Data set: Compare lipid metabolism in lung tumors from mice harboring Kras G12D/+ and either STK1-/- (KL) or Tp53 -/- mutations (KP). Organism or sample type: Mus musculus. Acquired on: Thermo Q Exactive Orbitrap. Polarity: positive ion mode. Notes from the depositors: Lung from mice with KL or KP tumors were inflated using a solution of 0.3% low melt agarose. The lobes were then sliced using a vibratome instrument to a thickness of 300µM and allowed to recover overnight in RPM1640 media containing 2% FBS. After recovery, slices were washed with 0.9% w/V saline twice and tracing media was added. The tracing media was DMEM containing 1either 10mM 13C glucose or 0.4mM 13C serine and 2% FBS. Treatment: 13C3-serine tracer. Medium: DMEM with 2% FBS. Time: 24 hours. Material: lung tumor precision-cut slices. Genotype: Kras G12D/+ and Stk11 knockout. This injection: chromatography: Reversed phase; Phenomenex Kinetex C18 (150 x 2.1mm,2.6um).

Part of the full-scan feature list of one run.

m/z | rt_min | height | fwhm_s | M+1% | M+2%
882.754 | 12.76 | 3.0e6 | 16 | 72 | -
663.496 | 12.76 | 2.2e6 | 4 | 54 | -
803.577 | 12.76 | 1.2e6 | 6 | - | -
580.593 | 12.76 | 9.1e5 | 3 | - | -
716.595 | 12.76 | 9.0e5 | 15 | - | -
782.597 | 12.76 | 6.7e5 | 3 | - | -
563.464 | 12.77 | 7.0e6 | 4 | 36 | -
732.590 | 12.77 | 6.2e6 | 14 | 48 | -
851.709 | 12.77 | 2.2e6 | 5 | - | -
1600.225 | 12.77 | 2.1e6 | 6 | 81 | 48
1547.247 | 12.77 | 1.5e6 | 7 | - | -
561.487 | 12.77 | 1.4e6 | 5 | - | -
1507.128 | 12.77 | 1.1e6 | 3 | - | -
670.540 | 12.77 | 9.2e5 | 5 | - | -
983.873 | 12.77 | 8.8e5 | 18 | - | -
598.604 | 12.77 | 7.2e5 | 4 | - | -
579.438 | 12.77 | 7.0e5 | 4 | - | -
780.590 | 12.78 | 2.9e6 | 4 | - | -
807.634 | 12.78 | 2.0e6 | 6 | - | -
850.631 | 12.78 | 1.8e6 | 10 | - | -
640.499 | 12.78 | 1.3e6 | 4 | - | -
1020.801 | 12.78 | 1.0e6 | 34 | - | -
814.692 | 12.78 | 1.0e6 | 3 | 80 | -
551.503 | 12.78 | 9.3e5 | 6 | - | -
1103.940 | 12.78 | 8.9e5 | 2 | - | -
1030.880 | 12.78 | 7.9e5 | 4 | - | -
1591.187 | 12.78 | 6.7e5 | 4 | - | -
596.525 | 12.79 | 1.9e6 | 5 | 50 | -
702.321 | 12.79 | 1.2e6 | 4 | - | -
803.630 | 12.79 | 7.0e5 | 3 | 77 | -
1498.122 | 12.79 | 8.3e5 | 7 | 116 | -
639.496 | 12.80 | 2.4e6 | 5 | - | -
1542.180 | 12.80 | 2.0e6 | 7 | 59 | -
812.543 | 12.80 | 9.7e5 | 7 | 64 | -
1508.161 | 12.80 | 9.6e5 | 3 | 88 | -
808.638 | 12.80 | 9.3e5 | 7 | - | -
851.635 | 12.80 | 8.3e5 | 11 | - | -
1537.198 | 12.80 | 8.0e5 | 11 | - | -
550.556 | 12.80 | 6.8e5 | 7 | - | -
605.550 | 12.81 | 2.2e6 | 7 | 46 | -
574.556 | 12.81 | 1.7e6 | 5 | - | -
515.413 | 12.81 | 1.2e6 | 5 | - | -
593.569 | 12.81 | 8.4e5 | 5 | - | -
759.714 | 12.82 | 1.7e6 | 13 | - | -
1584.235 | 12.82 | 1.4e6 | 6 | 105 | 41
1566.183 | 12.82 | 1.3e6 | 6 | 102 | 79
1492.131 | 12.82 | 1.1e6 | 4 | 104 | -
532.439 | 12.82 | 1.1e6 | 5 | 46 | -
1524.136 | 12.82 | 1.0e6 | 3 | 52 | 65
730.576 | 12.83 | 3.9e6 | 6 | 50 | -
1522.176 | 12.83 | 3.7e6 | 15 | 84 | -
1574.267 | 12.83 | 3.0e6 | 7 | 57 | -
1534.176 | 12.83 | 2.8e6 | 4 | 80 | 54
1590.239 | 12.83 | 1.3e6 | 6 | - | -
826.571 | 12.83 | 1.1e6 | 6 | - | -
770.558 | 12.83 | 9.7e5 | 2 | - | -
808.666 | 12.84 | 4.5e6 | 5 | 52 | 26
818.566 | 12.84 | 1.0e6 | 8 | 80 | -
1110.788 | 12.84 | 8.9e5 | 5 | 86 | 57
1596.316 | 12.84 | 6.0e5 | 6 | 148 | -
1626.242 | 12.85 | 2.5e6 | 5 | 97 | 56
1557.232 | 12.85 | 1.9e6 | 5 | 102 | -
592.566 | 12.85 | 1.7e6 | 6 | - | -
1560.231 | 12.85 | 1.4e6 | 7 | 65 | -
655.566 | 12.85 | 9.6e5 | 6 | - | -
768.617 | 12.85 | 8.7e5 | 7 | - | -
769.622 | 12.86 | 5.2e6 | 7 | 52 | 15
1584.190 | 12.86 | 1.4e6 | 4 | 89 | 84
1589.235 | 12.86 | 1.0e6 | 6 | - | -
861.618 | 12.86 | 7.4e5 | 18 | - | -
827.576 | 12.86 | 6.5e5 | 6 | - | -
1573.262 | 12.86 | 3.2e6 | 6 | - | -
1356.911 | 12.86 | 1.7e6 | 4 | - | -
1571.246 | 12.86 | 8.9e5 | 5 | 78 | -
928.709 | 12.86 | 6.6e5 | 4 | - | -
1340.886 | 12.87 | 4.9e6 | 9 | - | -
716.559 | 12.87 | 2.0e6 | 6 | 52 | -
1607.245 | 12.87 | 1.6e6 | 5 | 110 | 69
1649.294 | 12.87 | 1.6e6 | 5 | 110 | 50
735.608 | 12.87 | 9.9e5 | 8 | - | -
1563.218 | 12.87 | 8.6e5 | 15 | 132 | -
1321.873 | 12.87 | 5.8e5 | 7 | - | -
1622.331 | 12.88 | 6.5e6 | 5 | 101 | 64
766.611 | 12.88 | 6.3e6 | 6 | 46 | -
946.719 | 12.88 | 4.4e6 | 5 | 54 | 30
767.578 | 12.88 | 2.1e6 | 13 | - | -
805.680 | 12.88 | 1.3e6 | 5 | - | -
691.530 | 12.88 | 8.7e5 | 9 | - | -
649.519 | 12.88 | 7.7e5 | 4 | - | -
758.711 | 12.89 | 4.8e6 | 14 | - | -
860.613 | 12.89 | 2.1e6 | 5 | - | -
1545.231 | 12.89 | 1.7e6 | 6 | - | -
614.514 | 12.89 | 1.6e6 | 4 | 33 | -
849.624 | 12.89 | 1.3e6 | 8 | - | -
1357.914 | 12.89 | 1.1e6 | 7 | - | -
758.606 | 12.89 | 8.1e5 | 5 | - | -
655.545 | 12.89 | 6.3e5 | 5 | - | -
1591.247 | 12.89 | 6.2e5 | 7 | - | -
823.640 | 12.90 | 6.5e6 | 15 | 29 | -
670.946 | 12.90 | 7.8e5 | 6 | - | -
780.591 | 12.91 | 7.2e6 | 6 | - | -
1339.883 | 12.92 | 7.0e6 | 8 | - | -
740.603 | 12.92 | 1.9e6 | 8 | - | -
1546.234 | 12.92 | 1.5e6 | 8 | - | -
605.454 | 12.92 | 1.5e6 | 4 | 34 | -
836.660 | 12.92 | 1.1e6 | 8 | - | -
1362.868 | 12.92 | 9.0e5 | 8 | - | -
1021.805 | 12.92 | 8.7e5 | 18 | - | -
623.544 | 12.92 | 5.9e5 | 5 | - | -
1341.889 | 12.93 | 2.4e6 | 7 | 53 | -
703.574 | 12.93 | 1.6e6 | 18 | - | -
1155.971 | 12.93 | 1.2e6 | 5 | 67 | -
981.865 | 12.93 | 1.2e6 | 31 | - | -
774.636 | 12.93 | 1.2e6 | 6 | 65 | -
587.503 | 12.93 | 7.8e5 | 3 | - | -
1136.803 | 12.93 | 1.5e6 | 5 | 63 | -
820.585 | 12.93 | 1.2e6 | 7 | 67 | -
520.509 | 12.93 | 7.1e5 | 21 | - | -
938.663 | 12.93 | 7.0e5 | 5 | - | -
630.619 | 12.93 | 6.5e5 | 4 | - | -
507.477 | 12.93 | 6.3e5 | 7 | - | -
726.588 | 12.94 | 1.8e6 | 8 | 49 | -
828.691 | 12.94 | 1.4e6 | 6 | 48 | -
790.575 | 12.94 | 1.3e6 | 7 | 59 | -
1361.865 | 12.94 | 1.1e6 | 8 | - | -
741.606 | 12.94 | 8.9e5 | 6 | - | -
862.632 | 12.95 | 6.7e6 | 7 | 56 | -
980.864 | 12.95 | 1.7e6 | 15 | - | -
670.540 | 12.95 | 1.1e6 | 5 | - | -
743.578 | 12.95 | 5.8e5 | 6 | - | -
679.469 | 12.96 | 3.5e6 | 6 | 35 | -
864.707 | 12.96 | 3.5e6 | 11 | 54 | 24
618.581 | 12.96 | 2.8e6 | 5 | 45 | 17
600.571 | 12.96 | 1.9e6 | 6 | 61 | -
954.723 | 12.96 | 1.4e6 | 5 | 54 | -
790.559 | 12.96 | 1.2e6 | 24 | - | -
867.684 | 12.96 | 8.8e5 | 20 | - | -
566.514 | 12.96 | 6.9e5 | 8 | - | -
1031.881 | 12.96 | 6.1e5 | 8 | - | -
760.621 | 12.97 | 1.8e6 | 9 | - | -
826.632 | 12.97 | 1.8e6 | 8 | 46 | -
590.514 | 12.97 | 1.7e6 | 5 | 29 | -
694.562 | 12.97 | 1.3e6 | 5 | - | -
612.592 | 12.97 | 9.7e5 | 7 | - | -
742.610 | 12.97 | 9.1e5 | 5 | - | -
982.869 | 12.97 | 9.1e5 | 24 | - | -
994.717 | 12.97 | 9.0e5 | 5 | 92 | -
741.526 | 12.97 | 6.6e5 | 7 | - | -
853.676 | 12.97 | 6.6e5 | 5 | - | -
802.574 | 12.97 | 6.0e5 | 5 | - | -
839.554 | 12.97 | 6.0e5 | 19 | - | -
581.493 | 12.98 | 4.3e6 | 6 | 49 | -
808.739 | 12.98 | 2.4e6 | 14 | 66 | -
851.709 | 12.98 | 2.2e6 | 17 | 60 | -
640.603 | 12.98 | 2.1e6 | 14 | 50 | -
758.614 | 12.98 | 1.2e6 | 6 | - | -
718.597 | 12.98 | 1.0e6 | 4 | 65 | -
810.655 | 12.98 | 1.0e6 | 11 | - | -
700.562 | 12.98 | 8.0e5 | 5 | - | -
918.848 | 12.98 | 7.3e5 | 8 | - | -
950.780 | 12.98 | 6.0e5 | 7 | - | -
772.585 | 12.99 | 5.0e6 | 9 | 53 | -
601.509 | 12.99 | 3.7e6 | 8 | 22 | -
799.642 | 12.99 | 2.3e6 | 12 | 32 | -
846.600 | 12.99 | 2.0e6 | 5 | 52 | -
637.459 | 12.99 | 1.6e6 | 5 | 51 | -
934.822 | 12.99 | 1.0e6 | 6 | - | -
872.654 | 12.99 | 6.6e5 | 5 | - | -
562.556 | 12.99 | 6.3e5 | 4 | - | -
804.625 | 12.99 | 1.4e6 | 5 | 46 | -
781.556 | 12.99 | 8.0e5 | 17 | - | -
1030.879 | 12.99 | 7.6e5 | 21 | - | -
962.792 | 13.00 | 5.9e5 | 7 | - | -
888.648 | 13.01 | 3.8e6 | 7 | 54 | -
976.744 | 13.01 | 1.2e6 | 12 | - | -
774.590 | 13.01 | 8.8e5 | 9 | - | -
836.543 | 13.01 | 6.8e5 | 27 | - | -
930.849 | 13.02 | 2.2e6 | 24 | - | -
931.845 | 13.02 | 2.2e6 | 20 | 57 | 41
875.710 | 13.02 | 1.8e6 | 11 | - | -
812.543 | 13.02 | 9.2e5 | 26 | - | -
925.725 | 13.03 | 6.9e6 | 13 | - | -
928.833 | 13.03 | 2.5e6 | 45 | - | -
848.652 | 13.03 | 2.5e6 | 12 | - | -
941.699 | 13.03 | 1.8e6 | 14 | 70 | -
927.732 | 13.03 | 1.4e6 | 13 | - | -
531.462 | 13.03 | 9.5e5 | 26 | - | -
791.562 | 13.03 | 6.9e5 | 41 | - | -
915.667 | 13.03 | 6.3e5 | 7 | - | -
859.667 | 13.03 | 6.1e5 | 4 | - | -
742.584 | 13.03 | 6.0e5 | 4 | - | -
913.841 | 13.04 | 2.6e6 | 22 | - | -
924.792 | 13.04 | 2.3e6 | 15 | - | -
808.585 | 13.04 | 1.4e6 | 9 | - | -
766.619 | 13.04 | 1.4e6 | 6 | - | -
915.848 | 13.04 | 9.2e5 | 19 | - | -
757.594 | 13.04 | 8.0e5 | 8 | - | -
804.590 | 13.05 | 2.4e6 | 6 | - | -
689.644 | 13.05 | 2.3e6 | 5 | 60 | -
752.603 | 13.05 | 1.1e6 | 8 | 59 | -
